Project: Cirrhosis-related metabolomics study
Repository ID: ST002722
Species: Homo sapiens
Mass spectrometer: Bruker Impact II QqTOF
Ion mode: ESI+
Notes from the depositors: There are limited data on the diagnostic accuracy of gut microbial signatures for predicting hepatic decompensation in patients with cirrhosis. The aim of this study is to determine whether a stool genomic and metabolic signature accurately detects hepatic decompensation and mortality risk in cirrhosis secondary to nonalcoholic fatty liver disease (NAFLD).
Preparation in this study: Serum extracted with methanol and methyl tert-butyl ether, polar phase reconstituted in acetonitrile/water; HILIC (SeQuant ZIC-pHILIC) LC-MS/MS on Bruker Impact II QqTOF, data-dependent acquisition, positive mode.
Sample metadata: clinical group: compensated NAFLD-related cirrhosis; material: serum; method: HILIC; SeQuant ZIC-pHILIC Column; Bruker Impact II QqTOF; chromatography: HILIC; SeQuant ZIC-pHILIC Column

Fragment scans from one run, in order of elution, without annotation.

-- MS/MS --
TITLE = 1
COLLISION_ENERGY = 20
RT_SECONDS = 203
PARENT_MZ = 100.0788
   ProductMz    rel. int.
-------------------------
    100.0789        1.000

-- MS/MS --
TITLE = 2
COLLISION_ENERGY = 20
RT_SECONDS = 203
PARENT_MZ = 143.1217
   ProductMz    rel. int.
-------------------------
    126.0955        1.000
     98.0632        0.693
     70.0684        0.204
     69.0365        0.130

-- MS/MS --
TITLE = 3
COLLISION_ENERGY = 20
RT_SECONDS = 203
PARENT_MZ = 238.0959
   ProductMz    rel. int.
-------------------------
    134.1007        1.000
    238.0954        0.864
     88.0430        0.325
     86.0081        0.218
    107.0895        0.207

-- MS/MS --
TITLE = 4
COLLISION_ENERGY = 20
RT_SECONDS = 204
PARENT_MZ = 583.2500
   ProductMz    rel. int.
-------------------------
    333.1501        1.000
    581.2479        0.463
    295.1132        0.274
    334.1552        0.253
    297.1297        0.145
    538.2621        0.074
    537.2559        0.073
    296.1151        0.066
    253.1023        0.062
    152.0763        0.057

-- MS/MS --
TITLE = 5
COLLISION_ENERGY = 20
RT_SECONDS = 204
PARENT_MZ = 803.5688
   ProductMz    rel. int.
-------------------------
     89.0629        1.000
    133.0895        0.760
    103.0787        0.516
    333.1512        0.372
    147.1067        0.368
    159.1425        0.321
    393.2455        0.295
    117.0956        0.289
    410.3246        0.237

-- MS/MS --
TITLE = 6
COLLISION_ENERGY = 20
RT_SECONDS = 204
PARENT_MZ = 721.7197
   ProductMz    rel. int.
-------------------------
    333.1496        1.000
     89.0629        0.979
    103.0785        0.741
    133.0902        0.489
    152.0750        0.395
     87.0832        0.352
    147.1061        0.340
    101.0631        0.251
    392.3210        0.208

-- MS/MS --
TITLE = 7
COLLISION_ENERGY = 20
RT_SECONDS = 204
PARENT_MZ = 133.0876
   ProductMz    rel. int.
-------------------------
     86.0989        1.000

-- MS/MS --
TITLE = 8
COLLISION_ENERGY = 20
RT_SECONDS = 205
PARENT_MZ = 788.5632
   ProductMz    rel. int.
-------------------------
    333.1494        1.000
     89.0632        0.847
    133.0905        0.654
    103.0788        0.486
    147.1057        0.433
    266.0866        0.357
    249.0611        0.287
    357.2843        0.260
     87.0833        0.250
     73.0314        0.186
    527.1163        0.186
    447.1618        0.185

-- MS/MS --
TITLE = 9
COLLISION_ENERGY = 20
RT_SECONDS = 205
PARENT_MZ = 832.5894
   ProductMz    rel. int.
-------------------------
     89.0626        1.000
    333.1509        0.786
    583.2637        0.781
    103.0787        0.724
    147.1057        0.555
    133.0906        0.551
    191.1329        0.424
    334.1522        0.292
    177.1169        0.277
    584.2694        0.270

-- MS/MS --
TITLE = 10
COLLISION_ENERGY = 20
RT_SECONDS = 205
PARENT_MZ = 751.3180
   ProductMz    rel. int.
-------------------------
    133.0902        1.000
     89.0630        0.989
    147.1060        0.758
    103.0791        0.553
    191.1332        0.335
    205.1483        0.327
    131.1105        0.265
    101.0994        0.263
    115.1158        0.249

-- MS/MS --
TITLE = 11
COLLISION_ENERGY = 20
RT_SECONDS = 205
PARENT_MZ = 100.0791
   ProductMz    rel. int.
-------------------------
    100.0792        1.000
     82.0680        0.040

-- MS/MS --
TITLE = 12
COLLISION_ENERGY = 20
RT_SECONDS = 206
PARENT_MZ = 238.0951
   ProductMz    rel. int.
-------------------------
    238.0940        1.000
    134.1012        0.917
    107.0894        0.407
     88.0425        0.222
    119.0898        0.204
     86.9922        0.188
    145.0929        0.185
    192.0889        0.132
